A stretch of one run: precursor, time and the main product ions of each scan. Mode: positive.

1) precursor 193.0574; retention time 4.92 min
91.053:142 98.999:77 106.936:125 133.042:155 133.926:142 134.021:82 135.045:573 136.026:146 140.049:241 143.023:323 150.015:121 151.016:211 152.030:164 153.075:95 161.037:999 163.043:90 165.063:151 170.040:577 178.060:168 179.044:314 184.050:164 187.038:138 187.063:241 193.056:711

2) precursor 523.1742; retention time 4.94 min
121.098:33 148.007:25 203.181:25 229.085:23 245.110:25 265.084:999 266.087:99 267.061:26 267.099:251 277.139:23 280.125:21 281.038:23 281.080:515 282.082:74 286.969:21 290.076:21 293.053:22 299.085:59 300.091:41 331.235:27 367.659:27 379.238:20 386.107:25 387.106:27 395.141:21 428.120:31

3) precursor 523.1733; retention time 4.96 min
107.087:21 177.049:49 177.165:34 229.088:38 245.117:35 259.092:56 265.084:999 266.087:196 267.100:296 281.078:425 281.134:26 282.086:88 283.124:23 285.111:24 291.061:23 293.061:20 293.108:24 299.085:110 300.086:20 371.104:46 405.121:67 411.131:30 413.071:23 521.150:36

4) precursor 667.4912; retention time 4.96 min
81.031:207 82.945:75 107.084:73 125.056:267 141.023:102 163.145:155 183.004:67 195.059:95 203.181:97 243.169:589 266.068:76 269.089:63 281.068:69 299.098:91 334.984:67 344.233:75 345.192:67 345.244:999 346.159:69 346.247:334 349.142:747 372.069:65 379.120:129 381.090:65 402.116:63 410.134:95 411.089:65 414.293:75 415.070:73 429.140:65 432.045:93 454.090:65 455.060:69 519.205:95 540.047:95 547.676:73

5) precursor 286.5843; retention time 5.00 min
115.031:121 134.020:213 139.008:89 145.051:83 148.052:104 155.085:81 161.038:78 175.041:253 182.087:104 188.049:83 212.050:81 222.894:60 229.017:98 229.056:153 229.085:999 230.088:81 237.022:86 242.173:72 246.123:104 252.969:115 257.711:101 265.061:112 265.085:104 266.065:32 266.275:109 266.782:101 267.031:78 267.060:104 274.085:98 274.856:49 275.078:916 284.098:173 285.009:75 285.041:63

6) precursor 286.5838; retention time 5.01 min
81.069:85 83.084:55 97.098:41 155.084:64 175.044:78 187.038:37 201.058:62 201.121:57 204.015:85 214.061:35 215.069:80 216.042:58 227.061:42 229.088:578 244.914:44 248.053:34 252.034:66 266.069:175 267.030:64 268.067:64 275.077:999 285.046:80

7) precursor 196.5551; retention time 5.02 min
89.947:73 89.962:71 106.025:68 125.015:58 130.074:62 133.021:94 134.022:160 136.020:111 141.066:94 143.026:176 152.031:483 152.092:79 154.969:64 155.094:88 161.036:695 162.039:71 167.085:75 168.057:62 170.043:999 172.988:66 173.043:109 179.048:794 182.052:473 183.084:68 184.052:261 185.066:92 187.005:115 193.060:577

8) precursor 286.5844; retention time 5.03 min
129.070:70 143.024:68 155.089:110 161.095:66 173.057:52 173.156:70 173.973:58 200.075:52 213.057:197 216.035:52 228.981:23 229.087:526 230.093:70 242.047:54 242.929:54 243.107:79 244.169:44 245.114:62 247.061:56 251.196:58 255.029:68 256.064:75 258.053:89 258.861:39 263.062:64 266.076:182 269.011:70 273.070:153 274.081:58 275.074:999 276.076:75 277.035:54 284.082:68 285.042:108

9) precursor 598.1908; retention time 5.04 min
80.947:328 161.022:197 163.145:242 177.043:232 216.039:232 229.086:479 248.056:192 255.075:212 257.079:197 257.244:207 265.075:383 266.074:399 267.023:187 273.080:338 280.115:222 282.081:197 303.059:207 337.107:399 341.256:247 345.240:898 365.101:232 369.108:999 370.124:293 370.290:308 377.151:237 378.111:343 379.121:741 380.103:449 387.119:202 406.994:192 441.042:323 483.669:237 484.152:676 533.388:232 559.098:247 573.018:187

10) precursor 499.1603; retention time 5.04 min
131.049:98 173.073:96 202.098:91 228.076:151 229.053:96 248.058:108 251.068:170 258.088:96 259.097:999 260.100:131 266.068:289 267.101:361 268.103:306 271.084:96 272.065:112 281.078:100 283.094:189 286.048:96 290.080:110 301.056:110 302.040:88 351.070:122 371.102:277 382.926:100 385.123:122 392.063:88 393.118:153 394.131:155 403.137:100 404.132:88 411.065:103 423.108:103 430.229:98 431.518:93 445.099:91 475.687:91

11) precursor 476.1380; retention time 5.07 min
155.084:21 213.057:25 214.061:21 229.085:259 230.046:23 230.089:43 245.115:39 251.068:999 252.071:101 266.070:39 269.037:24 269.077:216 270.083:35 275.069:34 371.109:40

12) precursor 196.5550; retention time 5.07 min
97.064:47 102.948:47 108.007:68 115.056:56 119.999:48 120.024:61 128.058:45 129.029:71 129.066:66 131.025:87 133.037:68 134.020:205 143.023:237 147.035:65 150.015:95 152.031:717 155.084:129 156.093:56 161.035:999 161.208:73 162.033:56 163.032:53 170.040:902 171.041:58 173.043:163 179.048:529 182.053:226 183.083:87 184.054:161 193.059:100 194.985:61

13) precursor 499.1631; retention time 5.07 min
162.915:110 163.034:104 164.083:130 189.052:151 195.017:110 214.057:125 216.991:122 229.051:184 237.017:142 243.069:101 243.100:249 251.072:136 252.076:240 253.141:113 259.097:999 267.097:338 268.096:113 270.082:208 273.079:136 273.114:133 275.078:122 281.076:136 285.009:125 285.046:107 288.082:107 291.102:116 295.164:104 297.165:110 337.021:127 349.082:148 370.077:107 380.101:127 385.114:130 394.122:110 469.207:125 497.281:142

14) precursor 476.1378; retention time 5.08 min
187.821:21 229.085:200 230.088:48 245.115:65 246.121:25 251.067:999 252.070:75 257.064:29 269.079:150 285.048:22 311.059:26 371.098:49

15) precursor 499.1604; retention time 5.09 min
189.058:111 221.036:90 227.106:88 229.045:142 229.085:232 231.081:123 238.146:121 243.102:362 251.064:492 252.069:156 253.070:144 253.137:147 259.098:999 260.080:90 260.104:133 267.095:95 268.100:272 269.110:95 272.070:95 272.092:85 282.820:111 285.116:135 288.080:85 289.093:142 297.261:88 304.060:95 342.143:107 362.096:95 369.109:199 375.111:95 380.114:102 384.115:206 386.106:166 388.132:149 409.056:92 465.062:99

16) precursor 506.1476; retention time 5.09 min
85.036:32 147.081:27 148.086:24 151.021:26 155.087:26 213.056:43 219.053:31 226.059:24 229.087:222 245.115:31 251.068:662 252.080:53 259.098:221 260.102:29 265.083:389 266.088:81 269.082:143 270.086:34 275.078:32 278.123:31 281.020:43 281.079:999 282.079:221 283.091:37 292.083:26 299.051:36 299.090:281 300.094:85 305.091:25 333.058:26 374.097:35 379.098:26 386.115:72 401.099:29 468.550:30 475.996:26

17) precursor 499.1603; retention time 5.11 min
95.086:124 109.025:89 128.084:76 140.057:160 156.886:84 178.043:86 211.076:120 229.049:154 229.088:162 251.067:223 251.177:95 252.074:131 255.067:93 259.096:999 264.053:84 265.985:112 266.065:116 267.099:171 268.115:141 270.086:129 273.081:91 273.107:84 302.996:84 303.054:84 313.142:99 343.035:101 371.106:82 372.115:91 380.093:105 384.113:164 389.135:84 393.045:80 417.071:99 423.134:91 476.127:97 497.236:166

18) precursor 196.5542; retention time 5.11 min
83.051:67 109.101:60 117.061:70 119.049:65 134.020:299 139.041:75 143.026:360 147.036:65 152.030:565 153.033:86 155.087:363 161.036:943 161.170:67 163.031:116 164.042:67 168.057:67 170.042:999 170.196:63 173.016:60 179.046:320 182.052:528 182.130:90 183.055:61 184.007:67 184.994:77 187.082:68 191.056:105 193.058:470 194.057:162

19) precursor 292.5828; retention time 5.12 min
185.060:25 251.070:999 252.073:176 269.080:156

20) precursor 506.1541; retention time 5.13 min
86.969:30 108.045:28 139.078:22 159.035:23 168.820:26 217.049:45 219.100:25 221.003:23 229.084:60 243.061:25 245.116:31 248.057:27 251.069:641 252.084:118 259.095:281 260.103:32 261.104:30 265.084:371 266.085:101 267.101:109 269.078:59 273.076:32 275.161:27 279.160:24 280.128:49 281.079:999 282.082:71 288.077:22 299.090:185 306.994:26 331.052:28 379.099:25 393.104:34 401.068:24 401.123:42 403.090:24

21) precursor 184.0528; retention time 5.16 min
89.963:76 91.052:70 97.971:164 97.992:73 111.975:58 112.954:111 122.066:91 125.961:91 128.954:82 139.119:114 141.950:79 143.022:158 152.032:312 155.085:108 157.020:70 159.964:146 161.035:999 161.097:32 167.140:91 170.039:432 175.038:88 177.981:146 179.043:196 182.052:453

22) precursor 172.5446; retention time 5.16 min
84.958:276 111.081:170 114.069:220 122.089:106 126.997:163 131.035:276 131.933:177 132.003:559 135.015:361 142.966:198 149.031:241 149.939:319 150.012:999 152.031:255 152.977:397 156.099:475 157.064:227 161.036:446 166.079:184 169.055:290 170.032:269

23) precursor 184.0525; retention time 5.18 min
115.981:198 132.095:320 133.046:297 134.017:564 140.031:313 141.958:755 153.027:328 155.050:252 155.087:198 156.043:259 159.971:252 161.037:442 166.082:267 170.041:999 173.050:488 173.187:175 179.047:221 181.060:267 182.049:961 184.049:412

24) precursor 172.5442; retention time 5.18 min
84.958:189 97.071:149 98.940:117 120.019:171 125.965:103 132.004:999 140.031:180 142.968:149 143.021:103 150.015:752 151.873:95 161.041:446 169.894:153 170.043:621

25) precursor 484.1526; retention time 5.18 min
129.064:39 163.150:48 189.050:47 205.053:62 213.054:78 224.115:38 227.068:55 229.054:74 229.087:199 234.076:44 243.098:178 244.997:40 245.116:53 251.074:93 252.072:117 253.066:64 253.110:42 254.073:57 256.082:44 259.049:38 259.098:999 260.103:133 266.069:83 267.043:50 270.084:100 273.072:72 274.054:40 321.060:42 340.074:42 369.056:57 369.109:118 370.073:51 378.114:155 379.119:154 383.651:44 420.651:47

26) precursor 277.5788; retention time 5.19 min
151.145:192 155.083:192 157.021:155 160.993:182 177.026:146 178.054:160 180.948:146 185.057:164 194.047:146 205.046:150 211.128:137 212.767:123 212.960:110 213.038:160 214.938:160 219.066:128 229.051:114 229.089:338 243.099:91 248.055:214 253.978:160 255.018:114 257.064:575 258.071:182 260.063:160 265.048:137 265.762:114 266.071:771 271.024:96 272.116:178 272.964:100 273.080:173 274.274:105 274.995:173 275.075:999 275.975:178

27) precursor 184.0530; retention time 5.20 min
81.946:350 84.961:207 98.969:250 113.963:342 116.998:178 119.083:185 134.017:350 137.099:228 141.067:214 141.959:628 142.030:321 143.027:564 152.031:999 156.083:171 157.025:300 157.064:164 159.970:557 161.035:599 163.061:278 164.038:321 170.042:913 174.976:193 178.052:414 179.041:557 182.051:528

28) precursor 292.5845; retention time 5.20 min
227.072:23 251.025:24 251.070:999 252.073:107 269.078:268 270.090:51 281.080:28

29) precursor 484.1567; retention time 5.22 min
81.033:52 90.975:58 105.069:91 131.049:65 189.055:146 201.053:65 217.045:54 229.049:182 229.087:240 230.088:89 230.140:52 243.099:177 245.121:95 249.280:49 251.081:70 252.073:114 253.076:102 253.139:48 255.068:67 258.060:49 259.096:999 260.102:131 266.072:78 273.073:54 282.079:53 327.171:48 348.046:59 367.056:88 369.105:260 370.086:49 370.119:110 373.133:54 378.111:65 379.120:142 380.127:115 388.126:61

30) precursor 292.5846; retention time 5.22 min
153.095:22 169.034:22 229.081:42 251.069:999 252.073:150 253.075:35 269.078:285 270.078:26 280.052:25 280.080:23 289.082:23 290.082:35

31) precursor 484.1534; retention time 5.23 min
145.027:29 159.037:33 162.997:44 163.149:30 185.051:30 189.051:60 201.056:31 205.050:53 214.062:28 224.106:33 225.113:33 229.049:80 229.086:243 243.057:29 243.101:176 251.030:28 251.068:33 251.126:34 252.070:79 253.058:30 259.094:999 260.101:177 266.070:49 271.082:52 274.082:29 279.082:30 279.137:36 319.163:36 367.029:37 369.103:67 370.112:39 371.096:28 379.119:143 388.138:52 423.281:30 432.046:28

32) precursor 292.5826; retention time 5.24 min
83.053:35 132.884:22 179.151:23 183.070:36 198.053:23 201.094:26 205.148:25 209.059:20 229.054:26 229.091:25 244.017:24 249.058:20 250.808:31 251.069:999 252.069:156 262.058:31 267.030:24 269.043:30 269.080:172 270.085:27 272.053:37 273.011:22 290.083:51 291.076:22

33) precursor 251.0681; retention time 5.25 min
84.960:33 163.070:12 171.059:20 173.004:30 188.027:22 205.050:29 208.083:35 226.999:31 229.084:67 232.134:11 251.069:999

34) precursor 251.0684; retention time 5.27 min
118.916:41 128.148:25 128.986:34 136.972:22 137.057:22 154.080:24 195.068:19 200.040:29 224.087:30 248.809:14 251.070:999

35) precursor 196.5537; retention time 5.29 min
89.960:90 104.034:39 109.101:45 115.033:52 115.056:61 123.043:54 124.036:46 129.071:52 129.903:42 133.043:130 134.021:146 141.037:39 143.027:214 149.132:43 152.030:478 154.077:38 157.066:65 161.035:760 164.875:45 167.039:42 170.042:999 171.042:170 171.079:74 173.043:51 175.045:33 177.029:42 179.046:282 181.065:71 182.051:353 184.001:34 184.051:38 184.193:50 185.055:39 191.051:108 193.060:233

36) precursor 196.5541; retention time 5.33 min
106.023:71 111.010:71 128.059:73 133.037:124 134.021:354 142.999:66 143.025:329 147.038:69 150.036:71 152.030:382 155.082:192 156.027:90 156.044:68 161.036:999 161.129:86 162.049:113 165.074:142 168.056:164 170.040:831 172.036:122 172.088:77 173.188:69 179.045:365 181.018:75 182.049:307 183.011:117 183.081:110 184.056:75 185.058:254 193.056:484 194.051:75

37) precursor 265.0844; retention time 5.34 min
80.945:29 123.040:79 141.023:74 143.030:113 145.024:79 157.100:84 159.033:74 168.068:108 175.027:97 175.994:58 182.054:103 185.046:71 195.069:79 197.092:34 200.046:63 213.044:74 218.075:50 229.067:87 239.081:79 241.025:132 243.100:79 262.090:103 265.086:999

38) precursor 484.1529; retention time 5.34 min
109.106:48 161.059:97 163.006:61 183.077:77 189.054:57 201.058:97 201.090:53 205.053:73 213.051:103 229.050:109 229.087:450 230.087:92 230.248:49 241.816:48 243.101:171 249.072:48 251.068:61 252.076:117 255.069:94 256.102:64 259.046:73 259.098:999 260.102:70 264.077:106 266.077:68 273.081:76 285.047:53 328.167:54 336.110:53 369.127:122 369.276:58 370.118:92 370.277:54 371.097:82 378.116:170 379.123:200

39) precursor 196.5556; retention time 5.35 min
116.977:103 123.025:89 126.000:101 128.030:72 129.072:80 135.080:95 141.069:139 142.047:84 143.026:221 147.037:93 150.026:95 150.055:78 152.030:487 155.094:141 156.087:80 161.037:999 165.017:99 165.075:91 168.056:105 169.927:114 170.041:780 171.039:84 174.064:86 179.048:744 182.051:335 184.052:82 186.101:72 193.057:327

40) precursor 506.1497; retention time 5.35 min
107.846:23 153.071:23 229.047:23 229.089:51 251.070:628 252.066:32 259.096:187 260.099:32 265.086:305 267.102:27 269.081:111 277.110:24 280.136:70 281.081:999 281.133:30 282.082:96 283.103:33 299.091:171 300.088:34 366.079:20 371.101:45 385.115:33 392.123:25 401.118:34 402.123:22 503.340:21

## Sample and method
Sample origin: Citrus sinensis
Mass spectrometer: maXis 4G
Preparation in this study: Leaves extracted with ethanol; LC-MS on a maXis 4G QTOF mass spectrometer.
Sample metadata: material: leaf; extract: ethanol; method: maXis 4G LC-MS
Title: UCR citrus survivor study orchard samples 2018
